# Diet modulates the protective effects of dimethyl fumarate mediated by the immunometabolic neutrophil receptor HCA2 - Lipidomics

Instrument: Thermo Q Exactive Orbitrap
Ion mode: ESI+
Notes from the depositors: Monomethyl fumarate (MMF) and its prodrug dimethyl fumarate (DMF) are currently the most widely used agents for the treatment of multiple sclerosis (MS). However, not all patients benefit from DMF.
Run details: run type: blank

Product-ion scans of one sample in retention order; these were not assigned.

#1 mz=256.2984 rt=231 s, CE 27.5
```text
Peak: 60.081 / 1
Peak: 256.301 / 100
```

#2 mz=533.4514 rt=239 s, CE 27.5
```text
Peak: 91.950 / 11
Peak: 95.882 / 6
Peak: 330.811 / 7
Peak: 333.994 / 6
Peak: 533.455 / 100
```

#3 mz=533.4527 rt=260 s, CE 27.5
```text
Peak: 91.949 / 13
Peak: 91.954 / 10
Peak: 201.088 / 7
Peak: 351.824 / 7
Peak: 418.315 / 9
Peak: 502.925 / 7
Peak: 533.457 / 100
```

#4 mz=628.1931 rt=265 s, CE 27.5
```text
Peak: 91.948 / 78
Peak: 91.953 / 100
Peak: 171.150 / 42
Peak: 203.065 / 49
Peak: 203.789 / 39
Peak: 478.541 / 44
Peak: 493.718 / 46
```

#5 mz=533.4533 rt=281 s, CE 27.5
```text
Peak: 75.874 / 5
Peak: 89.029 / 5
Peak: 91.949 / 10
Peak: 227.970 / 6
Peak: 533.457 / 100
```

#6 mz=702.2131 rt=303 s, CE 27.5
```text
Peak: 91.058 / 67
Peak: 91.952 / 100
Peak: 133.915 / 38
Peak: 299.062 / 58
Peak: 333.932 / 43
Peak: 355.071 / 85
Peak: 359.031 / 52
Peak: 684.469 / 45
```

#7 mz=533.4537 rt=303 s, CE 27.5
```text
Peak: 52.007 / 5
Peak: 59.991 / 6
Peak: 67.020 / 4
Peak: 70.074 / 5
Peak: 91.953 / 16
Peak: 140.827 / 7
Peak: 243.966 / 5
Peak: 284.119 / 6
Peak: 298.774 / 7
Peak: 533.456 / 100
```

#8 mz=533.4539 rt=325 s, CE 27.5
```text
Peak: 51.937 / 4
Peak: 60.928 / 4
Peak: 91.953 / 10
Peak: 103.911 / 5
Peak: 131.963 / 5
Peak: 241.117 / 5
Peak: 397.952 / 6
Peak: 533.456 / 100
```

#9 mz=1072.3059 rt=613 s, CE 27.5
```text
Peak: 91.058 / 47
Peak: 91.952 / 100
Peak: 221.136 / 17
Peak: 223.063 / 16
Peak: 239.096 / 22
Peak: 276.203 / 17
Peak: 285.012 / 48
Peak: 299.063 / 72
Peak: 355.071 / 91
Peak: 359.029 / 67
Peak: 435.243 / 17
Peak: 908.621 / 20
```

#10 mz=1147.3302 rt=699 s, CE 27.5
```text
Peak: 84.881 / 19
Peak: 91.058 / 44
Peak: 91.950 / 93
Peak: 158.892 / 20
Peak: 211.048 / 21
Peak: 285.011 / 41
Peak: 299.062 / 61
Peak: 355.071 / 100
Peak: 356.072 / 42
Peak: 359.029 / 70
Peak: 389.982 / 19
Peak: 521.170 / 21
Peak: 1094.245 / 25
```

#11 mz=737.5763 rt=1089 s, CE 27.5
```text
Peak: 52.897 / 6
Peak: 53.943 / 7
Peak: 86.006 / 8
Peak: 91.954 / 16
Peak: 453.734 / 9
Peak: 673.631 / 10
Peak: 734.483 / 9
Peak: 737.574 / 100
```

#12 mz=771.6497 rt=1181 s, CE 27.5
```text
Peak: 91.950 / 95
Peak: 126.057 / 25
Peak: 210.751 / 26
Peak: 395.451 / 27
Peak: 771.642 / 100
```

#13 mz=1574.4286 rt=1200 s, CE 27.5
```text
Peak: 167.055 / 29
Peak: 185.210 / 17
Peak: 192.834 / 19
Peak: 215.596 / 16
Peak: 224.670 / 19
Peak: 225.044 / 46
Peak: 239.096 / 99
Peak: 299.063 / 100
Peak: 300.063 / 24
Peak: 327.109 / 18
Peak: 355.074 / 43
Peak: 359.030 / 53
Peak: 385.618 / 22
Peak: 413.420 / 22
Peak: 514.227 / 24
Peak: 516.461 / 21
Peak: 614.795 / 22
Peak: 687.056 / 23
Peak: 1082.876 / 26
```

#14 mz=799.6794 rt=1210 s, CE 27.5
```text
Peak: 91.001 / 21
Peak: 91.952 / 100
Peak: 155.921 / 21
Peak: 212.801 / 23
Peak: 630.357 / 27
Peak: 677.526 / 25
Peak: 799.674 / 86
```

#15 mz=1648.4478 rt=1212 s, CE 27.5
```text
Peak: 115.405 / 18
Peak: 117.002 / 19
Peak: 167.055 / 64
Peak: 225.044 / 100
Peak: 239.095 / 86
Peak: 299.063 / 93
Peak: 348.182 / 31
Peak: 355.071 / 50
Peak: 359.032 / 60
Peak: 429.092 / 41
Peak: 479.419 / 38
Peak: 491.941 / 33
Peak: 1038.191 / 44
Peak: 1061.951 / 41
```

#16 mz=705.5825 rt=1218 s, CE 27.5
```text
Peak: 91.950 / 7
Peak: 214.903 / 2
Peak: 345.017 / 3
Peak: 705.584 / 100
```

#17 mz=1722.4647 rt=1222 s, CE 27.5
```text
Peak: 124.444 / 15
Peak: 142.725 / 17
Peak: 160.218 / 20
Peak: 163.572 / 17
Peak: 167.055 / 57
Peak: 189.391 / 25
Peak: 198.455 / 21
Peak: 225.044 / 88
Peak: 239.095 / 100
Peak: 259.041 / 22
Peak: 282.495 / 24
Peak: 287.321 / 25
Peak: 298.332 / 24
Peak: 299.063 / 92
Peak: 355.071 / 48
Peak: 359.030 / 79
Peak: 513.434 / 27
Peak: 1567.257 / 38
```

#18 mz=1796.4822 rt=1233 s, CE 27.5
```text
Peak: 133.987 / 24
Peak: 167.056 / 30
Peak: 171.577 / 32
Peak: 224.962 / 29
Peak: 239.096 / 96
Peak: 299.063 / 100
Peak: 359.032 / 49
Peak: 450.173 / 39
Peak: 589.273 / 41
Peak: 922.436 / 46
```

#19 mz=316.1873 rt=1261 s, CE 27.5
```text
Peak: 53.902 / 4
Peak: 91.950 / 5
Peak: 107.964 / 4
Peak: 149.046 / 5
Peak: 316.189 / 100
```

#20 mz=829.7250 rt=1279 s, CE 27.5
```text
Peak: 91.950 / 100
Peak: 91.956 / 40
Peak: 93.037 / 31
Peak: 110.930 / 22
Peak: 137.981 / 22
Peak: 309.946 / 27
Peak: 538.764 / 27
Peak: 573.489 / 40
Peak: 758.880 / 26
Peak: 829.724 / 83
```

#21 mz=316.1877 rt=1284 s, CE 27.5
```text
Peak: 52.486 / 3
Peak: 60.625 / 4
Peak: 90.345 / 3
Peak: 92.691 / 3
Peak: 95.502 / 3
Peak: 127.788 / 4
Peak: 175.438 / 4
Peak: 246.905 / 3
Peak: 316.190 / 100
```

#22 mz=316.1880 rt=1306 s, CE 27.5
```text
Peak: 91.891 / 4
Peak: 91.914 / 4
Peak: 91.954 / 6
Peak: 184.962 / 4
Peak: 260.126 / 6
Peak: 316.189 / 100
```

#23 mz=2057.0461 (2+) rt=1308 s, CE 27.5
```text
Peak: 285.011 / 48
Peak: 299.062 / 100
Peak: 301.064 / 30
Peak: 355.070 / 78
Peak: 356.074 / 30
Peak: 359.030 / 80
Peak: 362.082 / 31
Peak: 365.385 / 37
Peak: 773.540 / 44
Peak: 844.101 / 49
Peak: 845.911 / 45
Peak: 1087.232 / 43
Peak: 1599.171 / 41
Peak: 3344.840 / 50
```

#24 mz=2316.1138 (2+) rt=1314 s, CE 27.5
```text
Peak: 355.072 / 81
Peak: 356.070 / 43
Peak: 359.029 / 100
Peak: 515.794 / 38
Peak: 767.762 / 42
Peak: 993.858 / 43
Peak: 1601.908 / 50
```

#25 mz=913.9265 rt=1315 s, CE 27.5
```text
Peak: 67.036 / 18
Peak: 91.952 / 100
Peak: 93.037 / 27
Peak: 116.843 / 20
Peak: 250.967 / 17
Peak: 290.805 / 19
Peak: 414.784 / 21
Peak: 435.823 / 18
Peak: 722.433 / 20
```

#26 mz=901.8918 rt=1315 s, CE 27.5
```text
Peak: 81.070 / 10
Peak: 91.949 / 25
Peak: 91.955 / 17
Peak: 95.086 / 7
Peak: 118.981 / 9
Peak: 186.040 / 9
Peak: 323.878 / 10
Peak: 346.364 / 9
Peak: 439.249 / 10
Peak: 550.525 / 10
Peak: 681.832 / 11
Peak: 901.896 / 100
```

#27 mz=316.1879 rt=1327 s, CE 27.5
```text
Peak: 79.059 / 3
Peak: 91.952 / 5
Peak: 218.258 / 4
Peak: 263.310 / 3
Peak: 316.189 / 100
```

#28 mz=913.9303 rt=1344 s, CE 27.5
```text
Peak: 91.948 / 11
Peak: 91.954 / 24
Peak: 119.850 / 7
Peak: 152.803 / 7
Peak: 653.505 / 7
Peak: 780.990 / 7
Peak: 913.936 / 100
```

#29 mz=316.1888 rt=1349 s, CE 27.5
```text
Peak: 68.010 / 3
Peak: 91.951 / 4
Peak: 98.042 / 4
Peak: 149.810 / 4
Peak: 242.083 / 4
Peak: 316.189 / 100
```

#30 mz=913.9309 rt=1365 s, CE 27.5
```text
Peak: 91.948 / 9
Peak: 91.954 / 20
Peak: 93.037 / 12
Peak: 265.763 / 6
Peak: 408.709 / 6
Peak: 913.934 / 100
```

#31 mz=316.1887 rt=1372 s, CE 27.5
```text
Peak: 50.947 / 3
Peak: 52.897 / 3
Peak: 58.024 / 3
Peak: 91.953 / 5
Peak: 244.144 / 4
Peak: 260.127 / 4
Peak: 316.189 / 100
```

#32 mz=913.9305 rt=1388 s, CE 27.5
```text
Peak: 91.953 / 32
Peak: 93.037 / 9
Peak: 116.052 / 8
Peak: 192.913 / 8
Peak: 209.767 / 8
Peak: 390.366 / 10
Peak: 420.806 / 8
Peak: 606.766 / 8
Peak: 867.624 / 12
Peak: 913.930 / 100
```

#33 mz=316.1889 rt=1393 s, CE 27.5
```text
Peak: 140.175 / 4
Peak: 180.835 / 3
Peak: 244.294 / 4
Peak: 316.189 / 100
```

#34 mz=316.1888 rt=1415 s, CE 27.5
```text
Peak: 53.935 / 3
Peak: 72.944 / 3
Peak: 72.948 / 3
Peak: 87.953 / 3
Peak: 91.948 / 4
Peak: 91.953 / 4
Peak: 124.142 / 3
Peak: 267.271 / 4
Peak: 316.189 / 100
```

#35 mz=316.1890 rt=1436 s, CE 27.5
```text
Peak: 51.071 / 2
Peak: 78.046 / 2
Peak: 91.953 / 4
Peak: 94.902 / 3
Peak: 158.159 / 3
Peak: 195.950 / 3
Peak: 256.265 / 4
Peak: 316.189 / 100
```

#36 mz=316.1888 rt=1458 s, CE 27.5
```text
Peak: 91.950 / 5
Peak: 179.887 / 4
Peak: 260.127 / 4
Peak: 262.855 / 3
Peak: 316.189 / 100
```

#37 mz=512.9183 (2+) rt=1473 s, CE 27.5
```text
Peak: 80.845 / 41
Peak: 91.953 / 100
Peak: 143.609 / 55
Peak: 146.742 / 51
Peak: 165.319 / 63
Peak: 183.894 / 44
Peak: 226.950 / 53
Peak: 351.359 / 47
Peak: 373.712 / 56
Peak: 425.716 / 54
```

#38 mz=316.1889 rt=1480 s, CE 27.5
```text
Peak: 63.940 / 2
Peak: 69.072 / 3
Peak: 91.950 / 5
Peak: 130.123 / 3
Peak: 178.801 / 3
Peak: 260.125 / 5
Peak: 295.298 / 4
Peak: 316.189 / 100
```

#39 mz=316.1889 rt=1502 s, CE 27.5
```text
Peak: 91.954 / 3
Peak: 103.887 / 3
Peak: 213.829 / 3
Peak: 316.189 / 100
```

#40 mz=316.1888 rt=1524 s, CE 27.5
```text
Peak: 91.951 / 6
Peak: 104.082 / 3
Peak: 136.033 / 3
Peak: 260.128 / 5
Peak: 316.189 / 100
```

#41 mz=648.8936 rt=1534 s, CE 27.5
```text
Peak: 53.027 / 56
Peak: 55.045 / 62
Peak: 65.056 / 62
Peak: 68.088 / 65
Peak: 91.953 / 100
Peak: 214.946 / 84
Peak: 240.968 / 93
Peak: 243.814 / 74
Peak: 436.507 / 87
Peak: 579.046 / 84
```

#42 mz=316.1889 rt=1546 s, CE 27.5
```text
Peak: 51.060 / 3
Peak: 91.951 / 5
Peak: 203.963 / 4
Peak: 260.127 / 5
Peak: 278.203 / 4
Peak: 316.189 / 100
```

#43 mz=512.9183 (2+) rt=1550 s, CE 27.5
```text
Peak: 76.037 / 38
Peak: 81.694 / 39
Peak: 91.949 / 100
Peak: 91.954 / 52
Peak: 101.511 / 42
Peak: 124.887 / 43
Peak: 187.349 / 43
Peak: 321.629 / 49
Peak: 372.047 / 46
```

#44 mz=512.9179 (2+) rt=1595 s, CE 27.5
```text
Peak: 80.769 / 54
Peak: 91.949 / 91
Peak: 91.954 / 100
Peak: 101.234 / 64
Peak: 121.641 / 66
Peak: 216.977 / 58
Peak: 240.968 / 94
Peak: 866.030 / 67
```

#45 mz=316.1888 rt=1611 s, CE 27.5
```text
Peak: 91.952 / 5
Peak: 166.155 / 4
Peak: 198.932 / 3
Peak: 218.205 / 3
Peak: 316.189 / 100
```

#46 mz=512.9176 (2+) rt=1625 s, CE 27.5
```text
Peak: 79.173 / 31
Peak: 86.544 / 38
Peak: 90.268 / 35
Peak: 91.951 / 100
Peak: 110.441 / 37
Peak: 111.525 / 36
Peak: 146.147 / 32
Peak: 352.741 / 42
Peak: 381.619 / 48
Peak: 580.077 / 48
Peak: 731.898 / 44
```

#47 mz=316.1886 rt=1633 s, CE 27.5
```text
Peak: 91.952 / 5
Peak: 259.120 / 4
Peak: 260.128 / 5
Peak: 267.306 / 4
Peak: 316.189 / 100
```

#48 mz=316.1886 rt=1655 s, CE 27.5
```text
Peak: 91.949 / 4
Peak: 117.139 / 3
Peak: 121.843 / 3
Peak: 126.122 / 3
Peak: 152.825 / 3
Peak: 237.908 / 3
Peak: 260.128 / 6
Peak: 261.232 / 3
Peak: 316.189 / 100
```

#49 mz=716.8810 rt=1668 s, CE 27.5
```text
Peak: 76.052 / 33
Peak: 81.109 / 37
Peak: 91.952 / 57
Peak: 226.953 / 84
Peak: 240.968 / 100
Peak: 254.252 / 37
Peak: 426.053 / 39
Peak: 438.381 / 41
Peak: 672.415 / 40
```

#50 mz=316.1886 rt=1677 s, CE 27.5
```text
Peak: 67.039 / 3
Peak: 80.115 / 3
Peak: 91.949 / 4
Peak: 91.954 / 5
Peak: 299.228 / 3
Peak: 316.189 / 100
```

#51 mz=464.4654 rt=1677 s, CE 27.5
```text
Peak: 52.017 / 6
Peak: 91.949 / 9
Peak: 302.161 / 7
Peak: 374.435 / 7
Peak: 428.149 / 7
Peak: 429.444 / 8
Peak: 464.465 / 100
```

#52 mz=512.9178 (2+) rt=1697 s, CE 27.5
```text
Peak: 88.084 / 47
Peak: 91.949 / 99
Peak: 91.954 / 100
Peak: 115.505 / 46
Peak: 124.877 / 45
Peak: 128.625 / 47
Peak: 135.053 / 49
Peak: 163.899 / 51
Peak: 215.286 / 54
Peak: 240.966 / 68
Peak: 244.147 / 54
Peak: 368.974 / 60
Peak: 397.166 / 54
Peak: 410.179 / 62
Peak: 595.746 / 57
Peak: 637.043 / 57
Peak: 747.895 / 56
```

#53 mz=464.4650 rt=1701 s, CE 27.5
```text
Peak: 91.949 / 9
Peak: 91.954 / 12
Peak: 115.131 / 7
Peak: 346.766 / 9
Peak: 358.224 / 7
Peak: 464.465 / 100
```

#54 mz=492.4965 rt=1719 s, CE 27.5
```text
Peak: 52.046 / 9
Peak: 91.953 / 17
Peak: 363.159 / 11
Peak: 492.497 / 100
```

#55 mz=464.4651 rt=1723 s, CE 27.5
```text
Peak: 91.951 / 17
Peak: 174.788 / 10
Peak: 182.229 / 9
Peak: 200.258 / 10
Peak: 269.753 / 8
Peak: 303.127 / 9
Peak: 350.872 / 8
Peak: 464.467 / 100
```

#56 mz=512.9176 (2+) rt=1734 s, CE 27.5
```text
Peak: 79.812 / 77
Peak: 132.479 / 83
Peak: 158.928 / 94
Peak: 178.987 / 86
Peak: 284.673 / 85
Peak: 402.237 / 84
Peak: 522.379 / 88
Peak: 585.346 / 85
Peak: 707.576 / 100
```

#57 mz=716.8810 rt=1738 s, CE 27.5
```text
Peak: 87.969 / 28
Peak: 91.950 / 100
Peak: 91.955 / 32
Peak: 146.922 / 27
Peak: 219.137 / 25
Peak: 226.952 / 54
Peak: 240.967 / 33
Peak: 259.069 / 27
Peak: 521.070 / 40
Peak: 656.898 / 30
```

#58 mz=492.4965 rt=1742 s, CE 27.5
```text
Peak: 80.056 / 6
Peak: 91.950 / 11
Peak: 91.954 / 7
Peak: 492.497 / 100
```

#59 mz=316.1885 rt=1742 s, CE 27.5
```text
Peak: 91.953 / 5
Peak: 202.966 / 3
Peak: 205.194 / 4
Peak: 253.241 / 3
Peak: 260.127 / 5
Peak: 261.767 / 3
Peak: 301.708 / 3
Peak: 316.189 / 100
```

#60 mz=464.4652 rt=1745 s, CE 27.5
```text
Peak: 91.950 / 10
Peak: 119.984 / 5
Peak: 252.237 / 6
Peak: 282.041 / 5
Peak: 315.868 / 5
Peak: 450.817 / 6
Peak: 464.466 / 100
```
